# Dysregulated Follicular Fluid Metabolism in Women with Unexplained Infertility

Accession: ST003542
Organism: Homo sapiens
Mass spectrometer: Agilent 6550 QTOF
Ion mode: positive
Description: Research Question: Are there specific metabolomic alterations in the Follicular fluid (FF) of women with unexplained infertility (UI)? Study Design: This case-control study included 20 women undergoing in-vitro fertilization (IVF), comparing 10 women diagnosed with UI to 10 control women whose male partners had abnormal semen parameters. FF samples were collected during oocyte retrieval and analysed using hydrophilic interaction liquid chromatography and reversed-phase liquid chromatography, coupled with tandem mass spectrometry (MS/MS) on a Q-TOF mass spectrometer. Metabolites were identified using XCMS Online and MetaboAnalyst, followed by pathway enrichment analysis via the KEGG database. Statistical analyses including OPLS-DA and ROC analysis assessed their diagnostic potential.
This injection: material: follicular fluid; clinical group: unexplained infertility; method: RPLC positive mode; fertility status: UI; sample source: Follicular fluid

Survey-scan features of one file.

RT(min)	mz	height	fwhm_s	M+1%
9.85	742.3839	2.1e4	24	-
9.85	502.6435	2.1e4	14	91
9.85	740.3850	2.0e4	24	-
9.85	538.3785	1.9e4	33	34
9.85	460.3093	1.6e4	18	-
9.85	509.9715	1.4e4	11	-
9.85	863.5215	1.4e4	27	-
9.85	579.3776	1.1e4	33	-
9.85	582.4501	8.8e3	15	-
9.85	536.3966	8.4e3	15	-
9.85	666.4664	7.4e3	19	-
9.85	823.5263	7.2e3	15	-
9.90	578.3749	1.9e4	21	51
9.90	784.4868	1.8e4	29	-
9.90	767.4701	1.7e4	23	60
9.90	626.4746	1.6e4	21	-
9.90	710.4929	1.6e4	39	-
9.90	576.3233	1.5e4	24	46
9.90	121.0261	1.3e4	21	-
9.90	786.4095	1.3e4	27	-
9.90	279.1544	1.2e4	21	-
9.90	113.1305	1.2e4	17	-
9.90	784.4102	1.1e4	18	-
9.90	907.5469	1.0e4	21	-
9.90	704.4500	9.9e3	21	73
9.90	482.8259	8.2e3	14	-
9.90	702.4132	7.7e3	18	-
9.90	738.5232	7.3e3	15	-
9.90	422.3202	7.2e3	15	-
9.95	670.4997	2.6e4	20	36
9.95	710.9431	2.4e4	30	-
9.95	645.9205	2.1e4	36	46
9.95	517.3198	1.7e4	18	96
9.95	623.9073	1.3e4	36	58
9.95	504.8383	1.1e4	24	-
9.95	828.5119	9.5e3	23	-
9.95	484.3414	9.0e3	15	-
9.95	531.2663	8.2e3	18	-
9.95	462.3271	7.8e3	14	-
9.95	726.9619	7.8e3	15	-
9.95	951.5717	7.3e3	12	-
9.95	715.4474	6.9e3	14	-
9.95	312.3206	6.5e3	12	-
10.00	732.9557	2.1e4	26	-
10.00	532.3358	1.6e4	17	52
10.00	950.6477	1.5e4	23	-
10.00	647.8966	1.1e4	27	79
10.00	759.4730	9.9e3	24	-
10.00	622.4003	9.0e3	59	-
10.00	652.4880	8.7e3	18	-
10.00	500.3257	7.0e3	12	-
10.00	830.4350	6.8e3	12	-
10.00	625.8839	6.6e3	14	-
10.04	797.4878	2.5e4	14	84
10.04	360.3175	2.5e4	27	26
10.04	621.3010	2.4e4	17	36
10.04	383.3933	2.3e4	40	27
10.04	303.2993	1.9e4	20	-
10.04	696.5137	1.5e4	21	-
10.04	669.9097	1.5e4	26	81
10.04	531.9939	1.3e4	14	-
10.04	666.3587	1.2e4	17	-
10.04	526.8518	1.2e4	33	-
10.04	803.5008	1.2e4	21	-
10.04	425.4011	8.8e3	11	-
10.04	516.6503	7.2e3	11	-
10.09	819.4989	2.2e4	18	-
10.09	691.9232	2.2e4	24	80
10.09	740.5394	2.1e4	21	-
10.09	529.6741	1.8e4	21	87
10.09	776.9825	1.6e4	27	-
10.09	600.3887	1.5e4	37	-
10.09	563.4183	1.4e4	24	-
10.09	826.5738	1.3e4	31	-
10.09	547.0093	1.3e4	12	-
10.09	514.9989	1.2e4	17	92
10.09	847.5253	1.2e4	21	-
10.09	531.3286	1.2e4	17	71
10.09	548.8644	1.1e4	29	-
10.09	680.9326	8.3e3	12	-
10.09	748.9769	8.0e3	20	-
10.09	528.3612	7.1e3	29	-
10.15	544.6838	1.9e4	21	53
10.15	570.3680	1.7e4	16	-
10.15	798.9946	1.5e4	21	-
10.15	870.5987	1.5e4	27	46
10.15	530.1513	1.4e4	18	-
10.15	561.6844	1.3e4	12	-
10.15	528.1539	1.3e4	18	-
10.15	546.0006	1.2e4	15	-
10.15	821.0078	1.1e4	12	-
10.15	833.5139	9.8e3	12	-
10.15	891.5512	9.4e3	12	-
10.15	586.4944	9.2e3	12	-
10.15	570.8766	8.6e3	23	-
10.15	593.3897	8.0e3	58	-
10.15	543.3250	6.6e3	21	-
10.19	828.5912	2.6e4	18	-
10.19	829.5894	2.5e4	18	61
10.19	868.5854	2.4e4	18	49
10.19	854.0114	2.3e4	22	95
10.19	567.0194	2.1e4	15	100
10.19	831.0234	1.6e4	18	-
10.19	914.6253	1.4e4	25	-
10.19	841.5145	1.3e4	15	-
10.19	560.6763	1.3e4	16	87
10.19	568.0246	1.1e4	13	-
10.19	724.9569	1.0e4	12	-
10.19	746.9683	9.9e3	13	-
10.19	615.4079	9.0e3	24	-
10.25	588.3762	2.6e4	22	90
10.25	912.6116	2.5e4	22	47
10.25	872.6166	2.2e4	19	80
10.25	659.4359	2.2e4	27	64
10.25	956.6371	2.0e4	19	52
10.25	581.6949	1.9e4	13	-
10.25	934.6529	1.8e4	18	-
10.25	876.0242	1.8e4	19	86
10.25	553.6900	1.7e4	25	76
10.25	916.6412	1.6e4	16	-
10.25	441.2913	1.4e4	16	-
10.25	575.3557	1.4e4	13	86
10.25	566.4660	1.3e4	19	-
10.25	539.0140	1.2e4	25	85
10.25	590.0263	1.2e4	16	109
10.25	958.6510	1.2e4	22	-
10.25	978.6786	1.2e4	12	-
10.25	875.0491	1.1e4	12	-
10.25	521.4102	1.0e4	33	-
10.25	768.9818	9.6e3	15	-
10.30	801.9878	2.6e4	25	84
10.30	917.5710	2.5e4	22	82
10.30	568.3611	2.2e4	25	-
10.30	824.0009	2.1e4	25	95
10.30	603.0504	2.0e4	19	101
10.30	366.3668	1.9e4	22	-
10.30	505.4170	1.7e4	22	-
10.30	562.3760	1.6e4	31	-
10.30	540.3653	1.6e4	17	-
10.30	383.3238	1.5e4	22	-
10.30	705.9389	1.2e4	19	83
10.30	898.0370	1.2e4	13	85
10.30	372.2374	1.2e4	41	-
10.30	673.4469	1.2e4	20	-
10.30	596.7047	1.1e4	13	-
10.30	606.3980	1.1e4	26	-
10.30	554.3754	1.1e4	16	-
10.30	672.4397	1.1e4	16	-
10.30	510.4431	1.0e4	13	-
10.30	650.4255	9.2e3	16	-
10.30	562.4094	9.1e3	19	-
10.30	555.3444	9.0e3	16	-
10.30	523.4272	8.8e3	13	-
10.30	651.4291	8.3e3	29	-
10.30	405.3655	7.6e3	43	-
10.30	918.6517	7.4e3	13	-
10.35	577.4720	2.5e4	29	50
10.35	617.4653	2.0e4	20	-
10.35	583.0418	1.9e4	26	91
10.35	617.7258	1.8e4	20	89
10.35	749.9643	1.8e4	22	91
10.35	638.5253	1.8e4	23	-
10.35	846.0137	1.7e4	22	93
10.35	727.9522	1.6e4	22	80
10.35	632.4019	1.5e4	26	82
10.35	585.2613	1.5e4	32	-
10.35	694.4524	1.4e4	16	89
10.35	939.5857	1.3e4	20	87
10.35	868.0266	1.3e4	20	97
10.35	369.3451	1.3e4	26	-
10.35	309.2734	1.3e4	47	-
10.35	584.3897	1.3e4	16	-
10.35	281.2425	1.2e4	13	-
10.35	612.5106	1.1e4	20	-
10.35	740.4770	1.1e4	20	-
10.35	591.4474	1.0e4	16	-
10.35	628.4155	9.8e3	16	-
10.35	961.5958	9.5e3	16	-
10.35	599.3757	8.9e3	16	-
10.35	890.5412	8.7e3	13	-
10.35	584.6935	8.3e3	13	-
10.41	909.5738	2.4e4	26	87
10.41	738.4823	2.4e4	20	83
10.41	279.2268	2.0e4	26	-
10.41	771.9777	2.0e4	23	78
10.41	793.9905	1.9e4	23	82
10.41	299.1339	1.8e4	35	-
10.41	716.4678	1.8e4	16	97
10.41	612.3954	1.7e4	23	88
10.41	597.7180	1.7e4	23	95
10.41	575.4577	1.6e4	23	-
10.41	784.5078	1.5e4	29	-
10.41	932.0881	1.3e4	23	63
10.41	627.0684	1.2e4	20	97
10.41	611.3842	1.2e4	16	-
10.41	119.0836	1.2e4	96	-
10.41	579.4877	1.2e4	20	-
10.41	621.5156	1.1e4	14	-
10.41	798.5299	1.1e4	17	-
10.41	557.4470	1.1e4	16	-
